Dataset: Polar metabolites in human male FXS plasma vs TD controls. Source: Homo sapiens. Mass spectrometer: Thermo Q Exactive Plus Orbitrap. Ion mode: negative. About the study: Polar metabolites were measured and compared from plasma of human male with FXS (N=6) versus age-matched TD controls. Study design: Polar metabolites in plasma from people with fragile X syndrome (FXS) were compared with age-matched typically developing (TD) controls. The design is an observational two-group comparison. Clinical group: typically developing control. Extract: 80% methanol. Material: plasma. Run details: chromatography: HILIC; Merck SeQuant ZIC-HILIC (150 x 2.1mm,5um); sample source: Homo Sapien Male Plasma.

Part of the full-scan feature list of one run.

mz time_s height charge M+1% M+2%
100.003 675 1.1e5 - - -
108.032 675 1.0e5 - - -
141.066 675 9.7e4 - - -
104.024 675 9.7e4 - - -
126.030 675 9.1e4 - - -
168.041 675 8.9e4 - - -
155.045 675 8.6e4 - - -
197.057 675 8.5e4 - - -
126.018 675 8.0e4 - - -
141.030 675 7.8e4 - - -
123.038 675 7.3e4 - - -
254.105 675 7.3e4 - - -
187.081 675 6.7e4 - - -
113.023 676 7.3e5 - - -
119.024 676 4.9e5 - - -
214.073 676 3.3e5 - - -
210.078 676 3.3e5 - - -
178.061 676 2.7e5 - - -
205.072 676 2.5e5 - - -
174.066 676 2.5e5 - - -
139.050 676 2.4e5 - - -
200.094 676 2.4e5 - - -
138.030 676 2.3e5 - - -
155.035 676 2.2e5 - - -
169.051 676 2.2e5 - - -
158.035 676 2.1e5 - - -
191.057 676 2.0e5 - - -
176.046 676 2.0e5 - - -
146.054 676 1.9e5 - - -
211.073 676 1.9e5 - - -
185.046 676 1.9e5 - - -
203.093 676 1.8e5 - - -
229.084 676 1.7e5 - - -
232.084 676 1.6e5 - - -
107.037 676 1.6e5 - - -
177.041 676 1.4e5 - - -
199.073 676 1.4e5 - - -
170.046 676 1.4e5 - - -
146.046 676 1.4e5 - - -
218.068 676 1.4e5 - - -
213.078 676 1.4e5 - - -
244.084 676 1.4e5 - - -
147.055 676 1.3e5 - - -
219.088 676 1.3e5 - - -
217.073 676 1.2e5 - - -
267.100 676 1.2e5 - - -
144.019 676 1.2e5 - - -
215.093 676 1.1e5 - - -
122.975 676 1.1e5 - - -
122.071 676 1.1e5 - - -
178.072 676 1.1e5 - - -
229.073 676 9.7e4 - - -
172.949 676 9.7e4 - - -
197.083 676 9.6e4 - - -
180.077 676 9.5e4 - - -
172.070 676 9.4e4 - - -
259.095 676 9.0e4 - - -
201.089 676 8.2e4 - - -
265.084 676 8.2e4 - - -
186.067 676 8.0e4 - - -
122.043 676 7.7e4 - - -
281.116 676 7.7e4 - - -
231.100 676 7.5e4 - - -
282.111 676 7.1e4 - - -
231.088 676 7.1e4 - - -
135.038 676 6.7e4 - - -
94.976 679 1.6e5 - - -
72.992 680 1.1e5 - - -
154.964 680 6.6e4 - - -
94.970 680 6.6e4 - - -
166.017 680 6.6e4 - - -
90.008 682 6.0e5 - - -
74.992 682 1.7e5 - - -
175.953 682 6.9e4 - - -
147.030 683 1.5e5 - - -
98.035 683 1.3e5 - - -
137.046 683 1.2e5 - - -
153.030 683 1.2e5 - - -
172.969 683 1.1e5 - - -
167.057 683 1.1e5 - - -
141.029 683 8.4e4 - - -
218.104 683 7.9e4 - - -
187.073 683 7.5e4 - - -
93.045 683 7.1e4 - - -
172.949 685 1.1e5 - - -
201.089 685 8.0e4 - - -
191.010 685 6.7e4 - - -
305.048 688 2.3e5 1 7 6
285.155 688 8.1e4 - - -
76.003 689 1.3e5 - - -
162.030 689 1.0e5 - - -
123.030 689 1.0e5 - - -
189.041 689 7.6e4 - - -
115.014 689 6.9e4 - - -
137.071 689 6.6e4 - - -
95.060 689 6.5e4 - - -
190.062 691 8.9e4 - - -
212.057 691 8.5e4 - - -
94.992 692 2.9e5 - - -
94.976 692 1.9e5 - - -
199.073 692 1.2e5 - - -
215.093 692 8.5e4 - - -
158.054 692 8.1e4 - - -
192.077 692 7.4e4 - - -
220.084 692 7.2e4 - - -
119.043 692 7.0e4 - - -
172.070 692 6.9e4 - - -
219.088 692 6.8e4 - - -
147.029 693 1.5e5 - - -
117.045 693 8.9e4 - - -
115.029 693 7.8e4 - - -
126.019 693 7.6e4 - - -
172.969 699 1.2e5 - - -
103.002 699 9.0e4 - - -
89.036 702 1.4e5 - - -
131.034 704 7.4e5 - - -
94.976 704 1.8e5 - - -
135.011 704 9.6e4 - - -
158.126 704 6.8e4 - - -
94.991 705 2.9e5 - - -
133.051 708 4.5e5 - - -
185.154 708 7.3e4 - - -
209.934 708 7.3e4 - - -
238.870 709 3.8e5 - - -
175.954 709 7.0e4 - - -
240.871 711 5.1e5 - - -
237.871 711 3.8e5 - - -
234.872 711 3.1e5 - - -
236.870 711 2.5e5 - - -
239.871 711 2.0e5 - - -
242.873 711 1.9e5 - - -
318.848 711 1.7e5 - - -
312.850 711 8.7e4 1 12 77
315.849 711 1.0e5 - - -
317.849 711 7.4e4 - - -
94.992 712 2.9e5 - - -
94.976 712 1.6e5 - - -
316.848 712 1.1e5 - - -
172.965 712 1.0e5 - - -
364.890 712 8.4e4 - - -
320.851 712 8.0e4 - - -
386.034 714 6.6e4 - - -
172.949 715 1.1e5 - - -
94.976 717 1.6e5 - - -
159.113 717 1.3e5 - - -
94.991 721 3.2e5 - - -
78.973 721 8.1e4 - - -
94.976 722 1.5e5 - - -
133.051 724 4.5e5 - - -
288.909 728 1.8e5 - - -
172.950 731 1.0e5 - - -
133.051 733 4.9e5 - - -
118.004 733 7.0e4 - - -
155.035 733 6.8e4 - - -
134.959 734 7.3e4 - - -
172.969 735 1.2e5 - - -
231.992 737 9.2e4 - - -
172.949 738 1.2e5 - - -
133.051 740 7.8e5 - - -
94.003 740 1.5e5 - - -
176.082 740 1.2e5 - - -
98.035 740 1.1e5 - - -
137.046 740 1.1e5 - - -
117.045 740 1.0e5 - - -
115.029 740 9.4e4 - - -
217.073 740 8.5e4 - - -
94.040 740 8.0e4 - - -
115.014 740 7.7e4 - - -
189.041 740 7.4e4 - - -
108.032 740 7.2e4 - - -
97.003 741 8.0e4 - - -
165.018 744 9.2e4 - - -
218.068 744 7.3e4 - - -
172.969 748 1.2e5 - - -
193.090 748 8.8e4 - - -
397.041 749 1.2e5 - - -
94.992 750 3.7e5 - - -
320.063 750 2.1e5 - - -
185.090 750 1.1e5 - - -
379.031 750 1.0e5 - - -
219.066 750 7.0e4 - - -
313.186 750 2.8e5 1 14 -
321.060 750 8.8e4 - - -
151.117 751 1.2e5 - - -
124.006 751 7.4e4 - - -
203.088 751 7.1e4 - - -
172.949 753 1.3e5 - - -
76.003 753 9.3e4 - - -
146.101 754 5.6e5 - - -
126.055 756 2.5e5 - - -
146.094 756 7.8e4 - - -
265.057 756 6.7e4 - - -
131.035 757 6.8e5 - - -
115.029 760 7.0e4 - - -
234.928 760 6.9e4 - - -
94.970 760 6.7e4 - - -
94.976 761 1.7e5 - - -
172.949 761 1.2e5 - - -
133.051 763 6.0e5 - - -
94.003 763 1.6e5 - - -
